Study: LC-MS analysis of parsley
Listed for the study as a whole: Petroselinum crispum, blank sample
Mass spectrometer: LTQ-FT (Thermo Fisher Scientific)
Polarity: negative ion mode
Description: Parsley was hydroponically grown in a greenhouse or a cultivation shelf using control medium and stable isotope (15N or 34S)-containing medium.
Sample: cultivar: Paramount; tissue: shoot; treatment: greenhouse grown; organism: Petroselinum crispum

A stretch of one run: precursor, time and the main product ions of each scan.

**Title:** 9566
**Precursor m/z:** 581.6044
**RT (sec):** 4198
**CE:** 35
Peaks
563.1959	100
537.2545	98
535.1738	76
501.5329	61
561.0120	51
331.1955	45
493.1209	42
461.2420	41
523.8492	39
480.2865	37
381.2245	32
487.4792	32
509.2700	30
250.9780	29
522.8680	27
548.1755	26
544.3719	26
287.3038	25
281.0658	25
252.9906	23
437.2257	22
401.3963	22
404.3574	21
219.9668	21
485.2658	20
376.3663	20
545.6471	19
508.3611	18
563.8860	18
515.1808	18
305.2866	17
313.0573	17
513.4557	16
209.0026	15
239.2609	15
519.3348	12

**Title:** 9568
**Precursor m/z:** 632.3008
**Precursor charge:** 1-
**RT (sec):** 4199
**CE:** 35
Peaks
272.0975	100
273.1913	41
254.0020	18
360.2388	13
359.2920	12
255.1438	7
615.3931	5
605.2401	4
503.9153	4
589.0943	4
573.3082	4
586.8541	3

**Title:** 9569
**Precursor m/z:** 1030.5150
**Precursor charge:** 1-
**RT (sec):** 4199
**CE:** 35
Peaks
563.2637	100
564.0980	88
1013.3942	78
305.9753	63
969.2893	50
307.0200	46
985.1178	28
707.5730	16
545.1906	13
380.9305	13
777.1685	12
407.9938	12
986.8174	9
629.3382	9
987.4861	8
969.8988	7
1014.1826	7
995.7163	6
957.9211	4
878.8655	4
466.3183	4

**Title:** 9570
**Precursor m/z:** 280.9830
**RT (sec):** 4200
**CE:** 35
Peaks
265.0223	100
263.1537	76
237.1137	46
235.2057	33
253.0678	7
219.1897	6
266.2019	4
160.8301	4
190.1529	4
131.0257	4
220.9017	3
209.0606	3

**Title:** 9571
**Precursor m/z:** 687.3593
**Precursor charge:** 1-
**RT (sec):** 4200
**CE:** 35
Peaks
655.0981	100
643.2065	91
623.2175	61
668.9750	58
640.9792	51
477.2596	43
326.1118	42
601.3077	34
593.5621	30
255.3197	29
473.3544	27
633.1537	24
611.1019	24
275.0577	21
667.1485	20
627.4631	16
641.6451	15
280.2876	14
415.4604	12
279.3254	12
529.4061	12
257.2902	12
391.3456	11
644.1922	11
326.9890	10
273.1681	10
325.1243	10
525.5014	10
659.2525	10
531.0692	9
364.1696	9
371.1961	8
652.4706	7
603.2937	7
585.2628	7
612.3799	7

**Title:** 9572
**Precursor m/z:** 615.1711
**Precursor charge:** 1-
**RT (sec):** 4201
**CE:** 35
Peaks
596.3022	100
597.3647	79
471.1884	44
469.2108	30
427.2228	13
553.2215	9
451.2613	8
325.1572	6
513.2687	6
529.7902	6
571.4822	5
570.1548	5
447.2928	5
307.0762	4
509.0491	4
569.1313	4
429.1055	4
425.3109	3
421.3461	3

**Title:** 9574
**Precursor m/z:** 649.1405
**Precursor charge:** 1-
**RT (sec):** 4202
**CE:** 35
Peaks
605.2299	100
595.3980	12
588.3705	5
613.2720	5
631.3719	3

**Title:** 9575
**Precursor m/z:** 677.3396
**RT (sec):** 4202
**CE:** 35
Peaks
613.0501	100
654.4304	76
659.0993	64
617.2687	51
643.2592	46
633.4079	43
448.0857	39
631.3337	36
561.3672	36
641.2440	32
605.2315	32
593.2144	32
571.4381	31
341.0764	31
437.1428	30
421.1772	30
489.2146	28
563.2582	27
310.3183	26
329.2053	24
287.1891	22
647.1574	20
637.0195	20
238.9241	17
589.8317	16
510.1780	16
634.1860	14
632.5562	14
623.4190	13
393.3617	13
659.8452	12
587.6661	12
541.2264	12
462.3685	12
471.1754	11
325.2865	11

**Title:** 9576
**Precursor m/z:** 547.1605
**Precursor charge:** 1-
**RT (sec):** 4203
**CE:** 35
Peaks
353.2201	100
309.0345	7
294.1752	3

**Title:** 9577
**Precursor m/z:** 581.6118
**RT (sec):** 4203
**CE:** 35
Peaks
537.2354	100
563.2742	78
509.2938	59
564.3428	36
281.0204	33
535.2853	25
538.2200	21
331.0768	18
285.2327	16
510.3969	10
485.5930	10
431.1456	10
521.1543	10
239.1583	9
218.9411	9
522.2007	9
380.8898	8
543.7617	7
565.6472	7
269.0753	7
472.4264	6
483.0376	6
272.9485	5
546.1265	5
513.5802	5
287.0246	5
539.4152	5
496.0554	4
197.2071	4
421.1747	4
477.5048	4
518.3960	3
375.8962	3
525.1955	3
505.3777	3

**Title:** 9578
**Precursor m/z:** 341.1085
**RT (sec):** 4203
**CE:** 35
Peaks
323.2875	100
178.9930	92
325.1902	39
297.1137	35
295.2065	23
112.9126	20
161.0589	16
279.3337	15
253.1622	12
322.3674	12
283.3515	11
142.9462	9
164.1562	8
130.9211	7
125.0303	7
118.8718	7
284.1336	6
235.0969	6
272.3010	6
324.2362	6
251.1320	5
326.3070	5
185.0238	5
173.1646	4
255.2879	4
299.2038	4
304.0320	4
199.9910	4
278.2318	4
313.0590	4
212.8572	4
214.1265	4
281.3033	4
310.0439	3
202.8453	3
184.1219	3

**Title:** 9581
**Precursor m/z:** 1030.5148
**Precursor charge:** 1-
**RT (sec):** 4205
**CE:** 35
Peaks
563.1331	100
306.0954	65
1012.2115	29
545.4259	9
804.2684	6
968.5623	5
856.5773	3

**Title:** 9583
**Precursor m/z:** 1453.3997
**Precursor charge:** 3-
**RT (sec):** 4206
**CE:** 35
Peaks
1433.1815	100
1295.6716	84
1429.0210	68
1439.0433	64
1423.2672	30
1943.8074	24
1350.9569	18
1424.4967	17
1310.1013	14
1429.7548	12
1419.2054	12
1829.9410	11
1965.9690	11
1944.4803	10
1828.9591	10
1285.9113	10
1289.6064	9
1439.8336	9
1327.8750	8
1427.4056	8
1300.1804	7
1310.9302	7
1850.9452	6
1290.2249	5
1838.1285	5
1425.3275	5
1851.7853	5
1294.9860	5
1365.7217	4
1344.9235	4
1219.2085	4
1301.1382	4
1409.9327	4
1431.4833	4
1838.9930	3
1225.7408	3

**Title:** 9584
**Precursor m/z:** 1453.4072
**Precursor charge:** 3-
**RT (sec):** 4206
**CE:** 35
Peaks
1295.6582	100
1433.1243	97
1429.0824	85
1438.8110	47
1944.0632	20
1310.0468	12
1829.1261	12
1426.8345	11
1285.6261	11
1289.4646	10
1422.6816	10
1424.4034	10
1423.3422	9
1965.5575	8
1829.9047	7
1418.6855	7
1351.2705	7
1350.6343	7
1209.1069	6
1943.4084	5
1425.0292	5
1417.9711	5
1279.2581	5
1362.2535	5
1966.3723	4
1247.5277	4
1363.0155	4
1439.5009	4
1219.1967	4
1300.1945	4
1838.3855	4
1327.9529	4
1279.9471	4
1409.5337	4
1437.3824	4
1322.6069	4

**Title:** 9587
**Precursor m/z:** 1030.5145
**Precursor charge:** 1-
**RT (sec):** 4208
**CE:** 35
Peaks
563.2341	100
306.0860	61
1012.0701	23
288.1323	6
901.3967	5
912.6127	5
588.2164	4
413.3472	3
917.5869	3
970.3677	3
968.7224	3
952.6395	3
431.4117	3
723.7697	3
545.3213	3
996.3132	3

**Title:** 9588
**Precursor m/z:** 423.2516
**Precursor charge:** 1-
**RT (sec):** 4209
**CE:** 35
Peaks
255.2186	100

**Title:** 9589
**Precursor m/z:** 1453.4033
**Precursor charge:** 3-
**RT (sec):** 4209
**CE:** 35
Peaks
1433.1024	100
1429.0149	97
1295.5605	95
1438.9913	50
1423.0262	33
1310.0862	27
1943.9210	24
1350.8773	20
1432.4460	19
1424.2931	17
1965.6604	17
1285.5024	16
1943.2257	12
1289.6847	12
1427.2468	12
1829.5389	11
1300.4478	10
1341.1604	9
1344.9968	8
1837.8893	8
1418.7079	7
1424.9144	7
1433.8048	7
1851.0330	7
1828.6908	6
1410.2460	6
1966.4794	6
1362.3828	6
1365.4895	6
1412.6726	5
1327.9473	5
1208.9757	5
1814.2941	5
1395.1785	5
640.3079	4
1213.0071	4

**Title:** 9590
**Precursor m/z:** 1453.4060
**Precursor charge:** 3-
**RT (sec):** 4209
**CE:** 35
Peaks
1433.2775	100
1429.0692	90
1295.8035	86
1439.1104	49
1310.4938	27
1943.6686	22
1351.1370	20
1423.1566	20
1432.4862	20
1285.5884	19
1438.4369	18
1424.2948	17
1944.4734	15
1425.4669	12
1829.1000	11
1295.1744	11
1966.0931	10
1851.6160	10
1362.6284	9
1427.3541	8
1829.8705	7
1328.1632	7
1838.6780	7
1289.7943	6
1409.8311	6
1418.6134	5
1279.7533	5
1419.2557	5
1341.2147	5
1400.7996	5
1934.6029	5
1965.4852	4
1300.1040	4
1356.5630	4
1422.5197	4
1290.4237	4

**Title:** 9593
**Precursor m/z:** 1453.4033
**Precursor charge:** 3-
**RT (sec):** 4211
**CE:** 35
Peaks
1295.3696	100
1432.9360	94
1428.7550	91
1438.8270	36
1424.2308	28
1422.8877	25
1310.1946	21
1350.6489	19
1943.2645	19
1943.8719	18
1828.8313	14
1285.4120	12
1309.5378	12
1829.4456	11
1418.5437	10
1965.7174	10
1425.0081	9
1362.4739	9
1395.1283	9
1578.6769	8
1426.8549	7
1300.2225	6
1289.6206	6
1850.8734	6
1837.6979	6
1356.2480	6
1284.0471	5
1341.0123	5
1434.2130	4
1299.5601	4
1208.9814	4
1437.4894	4
1700.8282	4
1860.2067	4
1813.8002	4
1432.2372	3

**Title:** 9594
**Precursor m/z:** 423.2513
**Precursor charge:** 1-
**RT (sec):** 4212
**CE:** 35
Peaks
255.2573	100

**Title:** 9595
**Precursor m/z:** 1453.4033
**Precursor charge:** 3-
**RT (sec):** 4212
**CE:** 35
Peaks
1429.2838	100
1433.4340	97
1439.3608	61
1296.1218	44
1295.5013	30
1423.4751	23
1424.8257	23
1310.5356	22
1944.1150	22
1351.2363	15
1829.4739	13
1966.1003	10
1289.8702	10
1830.3630	8
1427.6608	8
1285.9399	7
1432.7225	7
1362.8412	7
1437.8081	7
1328.0525	7
1419.5245	7
1418.8638	6
1838.4227	5
1425.7140	5
1413.0752	4
1345.2429	4
1944.9724	4
1410.1765	4
1356.9756	4
1209.6372	4
1851.4171	4
1860.5367	3
1215.3286	3
1852.1993	3
1219.8440	3
1579.5624	3

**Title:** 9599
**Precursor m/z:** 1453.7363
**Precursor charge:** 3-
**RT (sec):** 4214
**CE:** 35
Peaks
1432.8461	100
1428.7208	88
1295.3970	81
1438.6730	39
1309.9221	16
1829.0629	16
1424.2220	14
1350.6802	11
1422.7738	11
1327.7991	10
1944.0272	10
1943.3397	10
1285.3755	10
1418.6912	9
1362.4595	8
1427.1879	7
1965.5551	6
1838.4989	5
1247.5096	5
1851.1062	5
1299.9561	5
1860.0143	5
1289.5271	5
1355.2776	4
1310.5245	4
1578.6840	4
1593.6649	3
1405.3896	3

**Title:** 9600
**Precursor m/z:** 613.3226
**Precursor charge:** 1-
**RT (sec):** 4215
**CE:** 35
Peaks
596.3546	100
360.3274	3
570.3172	3
211.1884	3

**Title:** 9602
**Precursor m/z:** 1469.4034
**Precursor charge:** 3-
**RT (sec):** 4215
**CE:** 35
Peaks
1131.5576	100
1453.0934	64
1151.1716	49
1038.6010	26
1789.0155	25
1336.6707	18
1930.0223	15

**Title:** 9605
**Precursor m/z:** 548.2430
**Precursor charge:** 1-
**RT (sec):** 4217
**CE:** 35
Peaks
306.0887	100
288.0782	49
254.0474	46
307.1043	33
531.3011	30
457.3239	26
475.3622	18
514.4631	17
255.0374	16
289.1287	15
505.3480	13
530.2197	12
515.2595	10
340.1051	10
470.2117	10
503.2897	9
452.5437	8
504.3901	6
272.2471	5
324.9669	5
419.0315	4
341.3228	4
171.9683	4
496.3316	4
179.0535	4
471.5090	4
429.3086	3

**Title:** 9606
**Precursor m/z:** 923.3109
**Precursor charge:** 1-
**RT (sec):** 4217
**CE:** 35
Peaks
727.2145	100
905.1002	14
875.2644	6

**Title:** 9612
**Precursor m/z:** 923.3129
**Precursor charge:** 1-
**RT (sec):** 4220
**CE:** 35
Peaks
727.2723	100
905.0729	8
875.2366	7
726.6236	5
781.1929	4

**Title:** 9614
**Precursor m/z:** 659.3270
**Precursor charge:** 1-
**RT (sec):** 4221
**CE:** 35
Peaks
613.1027	100
627.2883	64
595.1752	59
641.2599	39
433.9716	38
623.3839	38
615.4925	36
595.8081	28
425.3809	24
535.1339	23
563.4578	21
253.0845	21
638.9933	20
427.1838	19
405.1030	18
546.0046	18
309.3691	17
575.0975	17
497.3453	15
441.3765	14
529.1314	13
591.2352	13
399.1381	12
628.1856	12
593.2397	11
601.5816	11
643.6804	11
597.4400	11
416.2066	10
583.3395	8
282.8986	8
572.9970	8
533.2819	8
586.9333	8
617.3826	8
397.7982	7

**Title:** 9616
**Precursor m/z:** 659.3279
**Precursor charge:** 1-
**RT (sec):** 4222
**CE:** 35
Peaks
595.3676	100
612.9780	77
574.5679	58
627.2011	38
351.1475	25
639.1282	23
555.2907	19
615.1132	17
601.2884	17
575.2758	15
473.3983	14
622.6762	13
562.5978	11
592.2588	10
583.4302	10
631.2090	9
526.3115	9
385.3918	9
350.0250	9
447.5009	8
479.4510	8
581.1189	8
317.3630	7
637.6528	7
313.2905	7
241.1942	7
442.9212	7
599.3895	7
625.9487	7
217.1396	7
187.0929	6
576.9263	6
614.2734	6
525.3300	6
281.2075	6
339.3174	6

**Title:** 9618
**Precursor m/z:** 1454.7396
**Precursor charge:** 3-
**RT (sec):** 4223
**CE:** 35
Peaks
1433.4547	100
1429.3207	86
1296.2308	63
1439.2894	55
1423.4098	27
1351.2915	22
1310.5942	22
1295.5533	18
1424.7654	17
1944.2555	15
1966.3173	13
1285.9128	12
1829.6077	11
1851.6234	8
1425.6801	7
1427.5980	6
1328.1096	6
1419.2180	6
1345.2522	5
1830.4818	5
1838.5432	5
1365.8088	5
1362.8712	5
1290.3252	5
1342.7732	5
1944.9982	4
1860.6588	4
1356.9181	4
1943.5162	4
1440.2809	4
1289.6980	4
1286.5367	3
1594.4458	3
1935.0551	3
1304.6328	3
1430.2865	3

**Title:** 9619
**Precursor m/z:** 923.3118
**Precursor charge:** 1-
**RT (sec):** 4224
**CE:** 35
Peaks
728.2703	100
727.0735	20
906.0189	10
876.2784	7

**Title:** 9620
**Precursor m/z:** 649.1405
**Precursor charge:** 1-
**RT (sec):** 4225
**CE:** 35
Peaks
606.1794	100
587.4919	39
473.4180	19
604.5258	18
631.6047	15
595.4084	13
474.3847	12
573.5510	12
588.3845	11
397.3013	10
603.4089	10
614.1669	10
613.0581	10
589.2042	9
633.5627	7
502.8702	6
344.1155	6
569.5179	5
505.1392	5
415.3512	5
630.8615	5
545.1706	4
487.3994	4
447.4807	4

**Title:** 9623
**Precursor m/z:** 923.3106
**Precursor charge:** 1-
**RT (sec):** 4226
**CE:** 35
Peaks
728.2748	100
727.1619	44
905.7612	11
876.2621	8
782.2018	8
906.4000	5
724.2934	4

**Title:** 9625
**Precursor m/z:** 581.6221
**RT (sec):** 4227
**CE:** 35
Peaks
537.4312	100
563.4334	43
509.3768	30
521.2499	29
331.0640	22
539.1447	21
545.6016	19
281.0735	18
429.9333	18
535.1981	18
492.5186	16
343.1047	15
389.3563	13
522.0344	12
483.3879	11
318.6920	10
421.3736	10
536.3129	10
501.1621	9
390.2348	9
534.0575	8
409.2899	7
431.0563	7
485.4017	7
268.1705	7
365.4202	7
487.3215	6
495.3160	6
432.9587	6
397.3985	5
407.0293	5
220.2546	5
403.3011	5
561.4649	5
412.2094	5
400.2728	4

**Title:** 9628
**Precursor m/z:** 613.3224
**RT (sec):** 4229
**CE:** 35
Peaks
595.2545	100
447.2275	5
359.2901	4
211.1716	4

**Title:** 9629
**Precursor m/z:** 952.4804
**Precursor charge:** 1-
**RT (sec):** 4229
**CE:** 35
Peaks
865.3582	100
934.4594	98
847.4907	47
908.4858	38
543.3267	31
325.2643	29
308.1496	16
821.1609	9
561.1050	8
891.4938	8
277.2297	7
307.2184	7
692.1113	4
825.5361	4
656.3176	4
674.2810	3
587.1470	3

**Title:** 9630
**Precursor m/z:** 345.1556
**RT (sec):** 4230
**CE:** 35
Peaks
183.1448	100
281.0262	80
327.3506	58
161.0396	49
301.1248	27
283.3184	6
159.0289	6
142.9681	5
101.1181	5
309.3400	4
285.2024	4
330.1214	3
317.1542	3
302.2949	3
326.3689	3

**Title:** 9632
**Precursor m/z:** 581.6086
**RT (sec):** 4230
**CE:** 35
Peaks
537.1597	100
563.3967	98
538.0273	72
381.0828	71
521.4426	66
564.2069	55
545.0405	45
507.4188	43
552.8755	38
561.2503	37
479.1675	35
253.1353	34
169.0611	33
497.5140	32
509.2116	30
458.3064	28
528.4852	27
287.0779	27
318.9689	26
472.2125	25
535.2432	25
493.4574	25
280.9844	24
513.4258	23
504.5600	22
379.3648	21
269.3341	20
325.3525	20
517.9276	19
286.2054	18
240.2986	17
489.2370	17
535.9673	17
514.0477	16
346.1826	15
554.3831	15

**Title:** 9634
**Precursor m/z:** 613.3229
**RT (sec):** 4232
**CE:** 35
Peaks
595.3860	100
569.3382	7
211.1457	6
447.2253	6
359.3464	4
401.2813	3

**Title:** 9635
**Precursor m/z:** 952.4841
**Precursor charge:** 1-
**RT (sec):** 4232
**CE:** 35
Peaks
865.3973	100
934.3279	85
847.4684	65
325.2709	24
543.2217	23
908.5456	23
821.3845	8
891.5173	8
674.1200	8
738.4578	7
307.1429	7
308.1037	7
692.3342	6
587.1311	5
561.2950	4
277.3148	4
544.2240	4
569.3691	4
935.2231	3
